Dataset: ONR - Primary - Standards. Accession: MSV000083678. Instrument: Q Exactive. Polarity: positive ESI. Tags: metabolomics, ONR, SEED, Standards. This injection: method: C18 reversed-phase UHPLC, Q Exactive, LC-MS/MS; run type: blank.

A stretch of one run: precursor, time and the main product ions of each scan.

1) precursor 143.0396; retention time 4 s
above 25% of base peak: 84.960 120.024
5-25%: 78.997 97.008 102.013 102.970
below 5%: 60.958 120.981 143.040

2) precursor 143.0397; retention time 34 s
above 25% of base peak: 84.960 97.008 120.024
5-25%: 78.997 102.013 102.970
below 5%: 60.987 120.981 143.040

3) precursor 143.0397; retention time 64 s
above 25% of base peak: 84.960 120.024
5-25%: 78.997 97.008 102.013 102.970
below 5%: 60.987 120.981 143.040

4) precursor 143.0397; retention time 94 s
above 25% of base peak: 84.960 97.008 120.024
5-25%: 78.997 102.013 102.970
below 5%: 60.958 60.987

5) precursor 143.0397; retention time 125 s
above 25% of base peak: 84.960 97.008 120.024
5-25%: 78.997 102.013 102.970
below 5%: 60.958 60.987 143.040

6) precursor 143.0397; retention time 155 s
above 25% of base peak: 97.008 120.024
5-25%: 78.997 84.960 102.013
below 5%: 60.958 60.987 79.018 102.970 143.040

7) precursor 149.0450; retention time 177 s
above 25% of base peak: 57.089 58.967 60.963 107.951 120.900 121.029 122.019 125.961 130.029 130.966 149.045

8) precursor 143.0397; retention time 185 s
above 25% of base peak: 97.008 120.024
5-25%: 60.958 78.997 79.018 84.960 88.023 102.013
below 5%: 60.987 70.013 102.970

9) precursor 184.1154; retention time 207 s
above 25% of base peak: 60.958 84.960 95.016
5-25%: 79.021 81.070 93.036 101.950 101.984 102.970 125.986 143.997 161.099 162.008
below 5%: 61.011 77.006 119.995 134.012 171.816

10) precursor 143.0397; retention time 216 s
above 25% of base peak: 79.018 120.024
5-25%: 60.958 70.013 78.997 84.960 88.023 97.008 102.013
below 5%: 56.965 60.987 102.970 143.039

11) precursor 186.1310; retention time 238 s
above 25% of base peak: 61.011 79.021 84.960 88.022 93.037 95.016 163.115
5-25%: 73.909 74.097 75.026

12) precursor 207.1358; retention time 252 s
above 25% of base peak: 84.960 143.997
5-25%: 102.970 125.986
below 5%: 120.981 162.008

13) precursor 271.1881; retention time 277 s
above 25% of base peak: 271.188
5-25%: 74.016 80.926 84.960 178.043 206.930

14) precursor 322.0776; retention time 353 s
above 25% of base peak: 299.061
5-25%: 281.050 283.030 300.061
below 5%: 267.000

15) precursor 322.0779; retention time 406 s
above 25% of base peak: 299.061
5-25%: 281.049 283.030 300.062
below 5%: 294.010

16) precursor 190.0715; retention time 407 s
above 25% of base peak: 149.023 167.056
5-25%: 149.045 169.034
below 5%: 121.029 150.026 151.024

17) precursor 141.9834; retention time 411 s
above 25% of base peak: 79.018 88.023 118.967
5-25%: 56.965 59.931 60.958 70.013 120.024
below 5%: 75.100 90.948 113.964

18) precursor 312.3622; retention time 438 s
above 25% of base peak: 248.901 312.362
5-25%: 84.960 174.900 192.911 220.906 266.912
below 5%: 55.024 60.081 67.089 176.823

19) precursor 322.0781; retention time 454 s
above 25% of base peak: 299.062
5-25%: 281.051 283.030 300.063
below 5%: 267.000

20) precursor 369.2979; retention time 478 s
above 25% of base peak: 369.298
5-25%: 200.188 324.328
below 5%: 87.867

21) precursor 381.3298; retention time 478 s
above 25% of base peak: 381.329
5-25%: 129.048 145.043 363.320
below 5%: 82.993 109.881 127.107 131.027 135.937 283.267 319.258

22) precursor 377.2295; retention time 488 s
above 25% of base peak: 57.070 156.138
5-25%: 100.076
below 5%: 334.212

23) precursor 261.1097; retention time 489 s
above 25% of base peak: 120.037 227.823 261.109
5-25%: 232.207

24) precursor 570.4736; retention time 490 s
above 25% of base peak: 215.129 311.295
5-25%: 50.022 570.475

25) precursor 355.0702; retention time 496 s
above 25% of base peak: 73.047 91.057 95.016 285.009 355.071
5-25%: 61.011 75.026 77.005 79.021 93.037 117.073 131.089 268.978 286.010 303.019 331.302
below 5%: 71.086 313.292

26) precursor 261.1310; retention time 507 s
above 25% of base peak: 261.132
5-25%: 58.066 96.996 253.754
below 5%: 78.068

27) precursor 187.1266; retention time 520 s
above 25% of base peak: 83.086 88.022 122.964 187.124
5-25%: 58.922 71.933 98.125 131.863
below 5%: 64.905

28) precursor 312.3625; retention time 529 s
above 25% of base peak: 312.361
below 5%: 53.579 59.732 60.081 63.262 67.230 77.153 79.660 80.761 94.358 102.665 138.434 140.443

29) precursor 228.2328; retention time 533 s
above 25% of base peak: 228.233
5-25%: 211.127

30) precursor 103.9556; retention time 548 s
above 25% of base peak: 58.066 62.930
5-25%: 61.040

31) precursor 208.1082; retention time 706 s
above 25% of base peak: 117.959 149.071 149.107 150.066 165.114 166.097 167.093 190.097 208.106
5-25%: 115.964 124.087 125.072 125.082 148.087 149.060 166.109 167.081 191.094
